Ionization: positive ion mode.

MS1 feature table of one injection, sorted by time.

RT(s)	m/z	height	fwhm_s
1069	484.816	1.1e2	4
1069	150.963	1.5e2	3
1069	115.968	1.4e2	2
1069	422.790	9.9e1	2
1070	275.882	1.1e2	4
1070	137.968	7.6e1	5
1071	267.834	4.2e1	4
1071	189.964	4.0e1	2
1071	248.858	4.0e1	3
1071	199.982	1.3e2	3
1071	272.893	4.7e1	7
1071	341.905	4.7e1	3
1072	158.005	1.4e2	10
1072	271.885	6.5e1	3
1072	126.966	5.4e1	3
1072	277.861	1.4e2	8
1072	241.883	1.3e2	5
1072	130.010	1.0e2	10
1072	110.521	9.2e1	13
1072	328.880	9.0e1	6
1072	163.992	6.3e1	9
1072	152.959	5.0e1	5
1072	282.909	4.5e1	3
1073	184.986	1.1e2	5
1073	121.961	1.0e2	7
1073	326.879	7.0e1	3
1073	102.018	5.8e1	6
1073	305.877	5.8e1	4
1073	140.955	5.0e1	3
1073	250.973	4.5e1	3
1073	303.881	1.5e2	12
1073	408.776	1.0e2	4
1073	125.965	8.2e1	12
1073	192.977	5.9e1	5
1073	138.998	5.3e1	9
1073	180.992	4.9e1	3
1073	402.781	3.7e1	5
1074	105.965	5.5e1	12
1074	304.887	1.2e2	11
1074	169.982	1.1e2	10
1074	109.022	4.5e1	13
1075	494.796	5.9e1	6
1075	359.806	3.2e1	6
1075	404.788	5.0e1	6
1075	398.760	3.9e1	5
1075	488.718	3.2e1	5
1076	408.782	1.4e2	13
1076	183.986	9.3e1	3
1076	153.001	6.7e1	7
1076	254.856	6.1e1	4
1076	146.980	5.3e1	10
1076	305.886	5.2e1	6
1076	301.887	5.0e1	7
1076	140.997	4.3e1	10
1076	286.883	3.8e1	5
1076	246.938	3.2e1	7
1076	124.963	3.1e1	10
1077	147.971	1.3e2	14
1077	223.988	5.7e1	4
1077	176.975	4.5e1	9
1077	155.992	6.9e1	8
1077	288.886	6.9e1	6
1077	145.934	5.8e1	9
1077	404.796	4.2e1	5
1077	330.793	3.6e1	5
1078	247.942	7.2e1	9
1078	276.896	6.9e1	5
1078	318.793	5.8e1	5
1078	230.885	3.8e1	6
1078	194.978	3.3e1	3
1078	286.890	3.3e1	5
1078	480.715	9.2e1	10
1078	247.946	7.8e1	8
1078	481.719	5.2e1	6
1078	165.987	4.1e1	10
1078	525.705	3.7e1	6
1078	365.791	3.4e1	4
1079	184.983	9.5e1	8
1079	275.888	9.5e1	10
1079	263.866	6.5e1	10
1079	201.000	5.1e1	8
1079	102.015	5.1e1	15
1079	112.962	5.0e1	18
1079	361.786	3.9e1	6
1079	144.986	5.6e1	11
1079	105.962	3.7e1	8
1079	597.634	3.5e1	9
1080	285.890	8.3e1	4
1080	276.892	5.6e1	5
1080	126.968	5.1e1	8
1080	131.974	4.2e1	11
1080	247.866	3.9e1	11
1080	152.957	3.4e1	7
1081	114.968	1.3e2	21
1081	259.891	1.1e2	11
1081	406.788	3.1e1	3
1082	153.003	4.1e1	4
1082	244.871	5.5e1	4
1082	206.921	3.3e1	12
1083	169.979	6.7e1	7
1083	509.705	4.7e1	13
1084	256.890	5.4e1	4
1085	303.886	5.9e1	4
1085	481.706	5.0e1	2
1086	262.864	3.1e1	5
1087	115.971	6.1e1	5
1088	111.971	1.1e2	6
1089	153.950	3.6e1	5
1090	275.890	4.2e1	4
1092	363.782	5.7e1	6
1093	259.888	4.2e1	7
1094	111.972	6.9e1	8
1094	149.955	4.9e1	9
1097	143.961	5.8e1	25
1103	154.982	5.3e1	4
1105	158.004	6.0e1	20
1105	145.934	4.6e1	7
1106	159.970	4.6e1	9
1106	117.939	4.4e1	5
1107	111.969	3.5e1	9
1108	246.865	5.9e1	11
1108	102.012	3.1e1	11
1111	128.954	6.5e1	5
1113	146.939	4.6e1	11
1113	145.931	3.8e1	5
1116	107.951	4.3e1	20
1117	128.952	5.4e1	46
1120	246.861	3.2e1	4
1124	143.962	5.4e1	6
1124	246.865	3.5e1	3
1133	158.962	7.5e1	9
1133	159.969	3.4e1	3
1133	100.933	3.1e1	12
1138	186.958	3.2e1	16
1144	106.993	3.4e1	43
1148	163.944	3.1e1	4
1149	145.933	5.3e1	32
1150	117.936	8.0e1	29
1154	163.942	3.2e1	25
